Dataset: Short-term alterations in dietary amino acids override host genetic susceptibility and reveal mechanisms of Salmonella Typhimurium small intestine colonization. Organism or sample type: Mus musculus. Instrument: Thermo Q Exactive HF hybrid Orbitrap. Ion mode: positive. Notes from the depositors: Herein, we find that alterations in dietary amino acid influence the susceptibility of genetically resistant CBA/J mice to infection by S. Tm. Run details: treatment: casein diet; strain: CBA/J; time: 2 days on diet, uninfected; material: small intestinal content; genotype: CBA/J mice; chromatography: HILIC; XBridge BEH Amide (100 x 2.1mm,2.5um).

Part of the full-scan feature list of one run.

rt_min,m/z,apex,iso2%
4.51,120.102,4.0e7,-
4.51,268.104,2.6e7,1
4.53,152.057,6.7e7,-
4.53,431.097,6.8e6,-
4.55,375.187,5.3e6,-
4.59,152.057,3.0e7,-
4.65,137.071,5.8e6,-
4.67,137.071,9.3e6,-
4.71,137.071,1.2e7,-
4.71,204.123,5.2e7,1
4.75,166.086,6.8e6,-
4.78,120.081,3.8e7,-
4.79,295.165,4.4e6,-
4.81,120.081,1.2e8,-
4.81,189.074,1.1e7,-
4.82,174.136,7.1e6,-
4.82,373.244,6.5e6,-
4.82,288.192,4.4e6,-
4.82,205.097,1.4e8,-
4.82,188.071,1.0e8,1
4.82,167.090,3.3e7,-
4.82,409.187,1.4e7,3
4.82,208.116,8.0e6,-
4.82,302.207,7.0e6,-
4.82,191.089,5.4e6,-
4.82,118.065,5.4e6,-
4.82,146.060,4.1e6,-
4.83,120.081,1.7e8,-
4.83,159.092,4.7e6,-
4.84,120.081,2.1e8,-
4.85,208.116,7.5e6,-
4.86,217.155,2.3e7,-
4.86,103.054,2.2e7,-
4.86,227.079,6.5e6,-
4.86,166.086,5.1e8,-
4.86,120.081,2.5e8,-
4.86,118.065,6.0e6,-
4.86,387.260,5.5e6,-
4.86,174.136,1.6e7,-
4.86,189.074,1.0e7,-
4.86,128.131,4.9e6,-
4.86,131.049,4.8e6,-
4.87,120.081,2.3e8,-
4.87,167.090,5.0e7,-
4.88,607.381,6.0e6,-
4.88,128.131,5.6e6,-
4.89,120.081,2.1e8,-
4.89,174.136,1.7e7,-
4.90,146.118,6.7e6,-
4.91,121.084,1.3e7,-
4.91,429.270,1.2e7,3
4.91,132.102,3.2e7,-
4.91,86.097,1.1e7,-
4.92,103.054,1.7e7,-
4.93,146.118,1.7e7,-
4.93,132.102,1.5e8,-
4.93,86.097,3.7e7,-
4.94,146.118,1.8e7,-
4.95,132.102,2.6e8,-
4.95,120.081,6.9e7,-
4.95,86.097,6.6e7,-
4.95,188.071,9.4e6,-
4.96,86.097,8.7e7,-
4.97,132.102,4.5e8,-
4.97,87.100,6.6e6,-
4.98,133.105,3.8e7,-
4.99,86.097,1.5e8,-
5.00,132.102,5.7e8,-
5.00,86.097,1.4e8,-
5.00,263.139,1.6e7,-
5.01,86.097,1.5e8,-
5.02,302.207,4.4e6,-
5.02,281.149,7.2e6,1
5.03,132.102,5.3e8,-
5.03,249.127,7.7e6,-
5.03,86.097,1.2e8,-
5.04,86.097,1.4e8,-
5.05,133.105,2.2e7,-
5.06,254.161,1.2e7,-
5.07,120.081,5.7e6,-
5.08,112.050,5.5e6,-
5.08,244.093,4.8e6,-
5.08,132.102,1.3e8,-
5.09,86.097,3.0e7,-
5.09,713.455,1.7e7,7
5.11,254.161,4.2e7,-
5.14,254.161,4.2e7,-
5.14,229.155,8.4e6,-
5.16,611.266,1.6e7,8
5.21,86.097,8.3e6,-
5.22,132.102,2.8e7,-
5.24,86.097,2.9e7,-
5.24,133.105,5.7e6,-
5.24,86.097,3.6e7,-
5.26,86.097,7.2e7,-
5.26,215.139,2.7e7,-
5.27,86.097,9.4e7,-
5.28,132.102,2.7e8,-
5.28,86.097,1.1e8,-
5.28,215.139,2.8e7,1
5.28,229.155,1.3e7,-
5.28,86.097,1.2e8,-
5.29,86.097,1.3e8,-
5.29,359.228,5.0e6,-
5.29,132.102,3.2e8,-
5.30,86.097,1.3e8,-
5.30,237.123,6.1e6,-
5.31,86.097,1.3e8,-
5.32,284.099,5.7e6,-
5.32,203.139,4.5e7,-
5.32,225.121,4.5e6,-
5.33,87.100,5.8e6,-
5.35,133.105,1.5e7,-
5.36,86.097,6.0e7,-
5.37,577.334,6.8e6,5
5.46,206.886,4.9e6,-
5.47,122.924,1.6e7,15
5.48,118.086,1.9e7,-
5.50,290.847,1.3e7,29
5.50,206.886,7.8e6,21
5.50,122.924,1.8e7,-
5.50,119.089,5.6e6,-
5.51,118.086,2.4e8,-
5.51,156.042,1.4e8,-
5.53,156.042,2.0e8,8
5.54,225.970,9.7e6,14
5.54,150.058,6.0e7,-
5.55,119.089,4.7e7,-
5.56,150.058,8.2e7,-
5.56,104.053,5.1e6,-
5.57,133.032,2.3e7,-
5.57,118.086,8.9e8,-
5.57,274.124,6.3e6,-
5.57,120.090,4.3e6,-
5.58,150.058,8.7e7,5
5.58,273.121,5.7e7,-
5.58,119.089,4.9e7,-
5.58,235.165,3.0e7,-
5.58,158.040,7.3e6,-
5.58,275.119,4.7e6,-
5.60,118.086,9.1e8,-
5.60,150.058,6.1e7,-
5.61,119.089,3.6e7,-
5.63,119.090,2.6e7,-
5.64,118.086,4.5e8,-
5.67,233.149,8.5e6,-
5.68,162.112,5.3e6,-
5.69,104.071,4.4e6,-
5.71,171.169,3.3e8,-
5.71,104.071,5.8e6,-
5.71,613.282,2.5e7,7
5.72,261.144,6.1e6,-
5.72,189.123,2.0e7,1
5.72,165.131,8.0e6,-
5.72,104.071,5.1e6,-
5.73,171.169,4.1e8,-
5.73,162.112,1.2e8,1
5.73,259.092,3.7e7,1
5.73,320.145,4.5e6,-
5.73,170.163,4.2e6,-
5.74,165.131,7.4e6,-
5.74,384.114,6.1e6,2
5.74,517.177,5.6e6,4
5.75,172.173,1.7e7,-
5.78,118.086,2.1e7,-
5.79,153.158,6.7e6,-
5.81,118.086,1.8e7,-
5.81,265.112,8.6e6,5
5.82,118.086,1.4e7,-
5.88,118.086,1.1e7,-
5.88,171.169,5.9e6,-
5.91,118.086,2.0e7,-
5.91,72.081,6.1e6,-
5.92,118.086,4.1e7,-
5.92,118.086,3.4e7,-
5.92,72.081,9.8e6,-
5.94,118.086,6.2e7,-
5.94,182.081,4.3e7,-
5.94,72.081,1.9e7,-
5.94,165.055,7.9e6,-
5.94,136.076,7.3e6,-
5.94,171.169,5.5e6,-
5.96,72.081,3.3e7,-
5.97,118.086,1.2e8,-
5.97,182.081,1.2e8,-
5.97,72.081,4.1e7,-
5.97,136.076,2.0e7,-
5.97,171.169,7.1e6,-
5.98,123.044,7.6e6,-
5.98,788.429,4.2e6,-
5.98,72.081,4.5e7,-
5.98,165.055,2.5e7,-
5.98,126.136,4.5e6,-
5.98,147.044,4.4e6,-
5.99,72.081,5.3e7,-
5.99,136.076,2.9e7,-
5.99,171.169,7.8e6,-
6.00,182.081,1.7e8,-
6.00,118.086,1.5e8,-
6.00,165.055,3.1e7,-
